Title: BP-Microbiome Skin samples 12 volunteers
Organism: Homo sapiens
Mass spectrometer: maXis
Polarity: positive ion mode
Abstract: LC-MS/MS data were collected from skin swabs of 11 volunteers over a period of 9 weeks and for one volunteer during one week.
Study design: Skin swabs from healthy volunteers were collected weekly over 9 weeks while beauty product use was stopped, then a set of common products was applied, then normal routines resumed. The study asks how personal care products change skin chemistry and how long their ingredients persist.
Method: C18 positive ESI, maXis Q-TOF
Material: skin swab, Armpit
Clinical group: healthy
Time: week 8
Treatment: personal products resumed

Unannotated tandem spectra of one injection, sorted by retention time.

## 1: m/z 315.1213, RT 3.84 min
98.9890 35%
107.0502 37%
109.0691 40%
145.0644 50%
149.0607 100%
151.1314 27%
181.1273 28%
191.1038 32%
199.1730 35%
201.0064 33%
221.1214 37%
279.1091 35%
279.2552 29%
280.8687 22%
281.1653 24%
282.1628 34%
298.9682 23%
315.1189 18%

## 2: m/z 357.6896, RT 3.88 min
104.1054 16%
116.0149 7%
116.0363 8%
119.0861 8%
137.0939 7%
150.0288 10%
162.0218 27%
163.0757 13%
179.0487 13%
181.0497 7%
184.0738 100%
185.0949 10%
268.1658 12%
269.1741 22%
275.1577 8%
303.1900 7%
332.0600 7%
357.6884 17%

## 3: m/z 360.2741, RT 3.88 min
99.0424 37%
104.1028 30%
112.0181 43%
163.0737 98%
184.0727 80%
197.1163 31%
223.0707 34%
269.1817 39%
270.1749 28%
291.8547 29%
301.2133 28%
310.0648 33%
325.2085 30%
327.0835 38%
343.2003 26%
346.1712 33%
354.2712 36%
360.2744 100%

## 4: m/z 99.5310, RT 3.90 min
99.5304 100%

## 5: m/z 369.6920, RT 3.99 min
96.0873 40%
99.0800 37%
104.1089 27%
127.1111 28%
130.0482 26%
131.0817 46%
147.0633 29%
162.0173 22%
181.0925 25%
184.0718 100%
193.9059 27%
237.1086 24%
239.0748 25%
291.1013 29%
303.0240 24%
318.1822 51%
360.6856 32%
369.6909 32%

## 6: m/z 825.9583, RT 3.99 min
145.0740 32%
163.1147 28%
164.0759 32%
191.0735 35%
313.0996 29%
352.2262 32%
386.1034 33%
388.1568 28%
459.1536 28%
469.9118 32%
493.2930 28%
538.1876 29%
644.6729 30%
721.1419 33%
731.0837 28%
735.1475 30%
821.9868 33%
825.9590 100%

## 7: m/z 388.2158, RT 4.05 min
99.0813 45%
133.0991 31%
149.1317 27%
151.1070 27%
162.9447 36%
167.0686 27%
222.1928 37%
248.0998 30%
249.1812 100%
250.1926 53%
263.1215 39%
270.0966 30%
293.1808 30%
354.1503 27%
372.0737 30%
373.2211 36%
385.1003 32%
388.2150 28%

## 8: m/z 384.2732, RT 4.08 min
93.0734 21%
103.0367 28%
107.0872 23%
111.1090 25%
144.0954 24%
165.1343 24%
184.0722 24%
185.0815 27%
233.1704 21%
247.1676 28%
285.1526 28%
307.1877 22%
327.1411 22%
342.9758 25%
351.2197 23%
382.1879 29%
382.2618 30%
384.2762 100%

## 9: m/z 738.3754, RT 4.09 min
104.1044 15%
152.9870 13%
184.0713 100%
186.0455 14%
186.1349 16%
205.1536 13%
305.2566 18%
313.1985 19%
342.1368 14%
389.0777 14%
413.2994 17%
435.0622 18%
443.2144 15%
534.1324 18%
557.1442 14%
709.0749 15%
736.4631 20%
738.3739 35%

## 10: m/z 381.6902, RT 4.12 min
104.1053 82%
153.1297 38%
159.0753 36%
159.1180 40%
162.0225 35%
163.1097 42%
184.0724 100%
195.1258 36%
234.1548 37%
258.1033 65%
282.9915 40%
293.1636 37%
322.1339 39%
330.6705 37%
352.9802 36%
361.2521 54%
373.1738 54%
381.6937 39%

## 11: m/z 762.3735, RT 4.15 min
152.0860 51%
173.1352 42%
175.0771 46%
184.0741 85%
185.0733 45%
209.0873 49%
227.0969 50%
227.1329 41%
233.0580 60%
281.0786 55%
282.0826 63%
292.1061 51%
293.2318 44%
311.2023 76%
312.1932 43%
330.2332 40%
353.2305 55%
762.3707 100%

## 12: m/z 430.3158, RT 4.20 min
95.0884 13%
109.1003 11%
129.0528 11%
129.0889 9%
136.1159 10%
142.9400 11%
155.0713 16%
158.9076 9%
159.1181 9%
173.0883 9%
191.1800 15%
192.1771 10%
204.1329 16%
209.1968 14%
259.2056 10%
345.1700 10%
372.2504 9%
430.3170 100%
